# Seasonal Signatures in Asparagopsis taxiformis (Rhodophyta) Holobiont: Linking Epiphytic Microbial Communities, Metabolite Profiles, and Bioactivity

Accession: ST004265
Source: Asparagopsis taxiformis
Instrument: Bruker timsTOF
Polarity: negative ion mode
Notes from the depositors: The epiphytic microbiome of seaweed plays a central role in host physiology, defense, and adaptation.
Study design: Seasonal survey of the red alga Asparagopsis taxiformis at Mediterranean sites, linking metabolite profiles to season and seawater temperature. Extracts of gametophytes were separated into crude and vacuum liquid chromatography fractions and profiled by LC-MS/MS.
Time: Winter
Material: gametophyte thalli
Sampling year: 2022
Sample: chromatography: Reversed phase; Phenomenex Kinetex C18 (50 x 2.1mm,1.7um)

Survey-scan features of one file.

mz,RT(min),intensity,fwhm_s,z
239.060,6.36,2.9e3,5,-
468.834,6.36,2.1e3,19,-
622.558,6.36,2.0e3,4,-
624.558,6.36,1.6e3,4,-
118.927,6.36,1.6e3,26,-
664.510,6.39,3.6e3,7,-
774.410,6.39,3.3e3,5,-
780.405,6.39,3.2e3,5,-
310.878,6.39,1.8e3,69,-
204.971,6.39,1.4e3,48,-
496.672,6.39,1.2e3,10,-
750.428,6.39,1.2e3,7,-
359.161,6.41,4.3e3,5,-
668.506,6.41,2.9e3,7,-
494.673,6.41,1.5e3,13,-
438.665,6.43,3.9e3,7,-
634.585,6.43,2.9e3,16,-
628.591,6.43,2.6e3,13,-
546.876,6.43,2.3e3,6,-
494.592,6.43,1.5e3,11,-
412.749,6.43,1.4e3,7,-
414.747,6.43,1.3e3,13,-
354.901,6.45,1.9e3,7,-
670.518,6.47,2.1e3,5,-
212.075,6.47,2.1e3,5,-
377.281,6.47,1.4e3,5,-
749.426,6.49,3.8e3,7,-
762.430,6.49,3.1e3,7,-
638.514,6.49,3.0e3,5,-
764.427,6.49,2.9e3,5,-
636.515,6.49,2.2e3,5,-
678.512,6.49,2.0e3,5,-
290.816,6.49,1.9e3,6,-
572.742,6.49,1.8e3,6,-
414.683,6.49,1.5e3,19,-
244.875,6.49,1.4e3,11,-
292.815,6.51,2.0e3,6,-
576.738,6.51,1.8e3,7,-
246.943,6.51,1.3e3,25,-
457.947,6.53,3.1e3,16,-
590.698,6.53,2.7e3,6,-
574.739,6.53,2.4e3,8,-
592.697,6.53,1.8e3,4,-
459.944,6.53,1.8e3,12,-
354.865,6.55,2.8e3,6,-
656.661,6.55,2.6e3,4,-
654.662,6.55,2.2e3,4,-
359.125,6.55,2.0e3,4,-
271.228,6.55,1.7e3,7,-
185.155,6.55,1.7e3,4,-
820.452,6.57,4.2e3,7,-
404.738,6.57,3.4e3,6,-
822.451,6.57,3.2e3,6,-
406.735,6.57,3.1e3,6,-
816.457,6.57,2.8e3,5,-
568.586,6.57,2.6e3,5,-
284.972,6.57,2.4e3,17,-
566.588,6.57,2.3e3,5,-
282.974,6.57,2.0e3,11,-
352.866,6.57,1.9e3,14,-
676.576,6.59,2.1e3,6,-
138.940,6.61,4.2e3,15,-
140.938,6.61,2.9e3,14,-
678.576,6.61,2.2e3,5,-
455.949,6.61,1.5e3,12,-
244.828,6.63,2.6e3,213,-
589.033,6.63,1.6e3,5,-
454.696,6.65,3.9e3,5,-
513.078,6.65,3.7e3,10,-
431.171,6.65,3.1e3,5,-
544.967,6.65,2.9e3,5,-
467.090,6.65,2.9e3,8,-
115.040,6.65,2.9e3,5,-
465.092,6.65,2.8e3,8,-
385.166,6.65,2.7e3,5,-
200.838,6.65,1.3e3,10,-
162.841,6.67,4.2e3,10,-
297.154,6.67,2.5e3,10,-
124.924,6.70,4.1e3,17,-
344.760,6.70,3.9e3,6,-
346.758,6.70,3.7e3,6,-
126.922,6.70,3.3e3,25,-
442.679,6.70,2.0e3,5,-
440.680,6.70,1.6e3,5,-
274.821,6.70,1.6e3,15,-
541.706,6.74,2.5e3,6,-
539.708,6.74,2.0e3,5,-
310.878,6.74,1.8e3,46,-
270.943,6.74,1.3e3,66,-
684.742,6.75,1.6e3,5,-
440.861,6.77,2.5e3,55,-
284.742,6.77,2.5e3,18,-
288.738,6.77,1.9e3,14,-
356.917,6.77,1.5e3,12,-
506.833,6.77,1.5e3,26,-
166.958,6.77,1.4e3,38,-
464.668,6.77,1.1e3,11,-
395.244,6.82,4.3e3,6,-
394.742,6.82,3.2e3,6,-
528.734,6.84,3.9e3,9,-
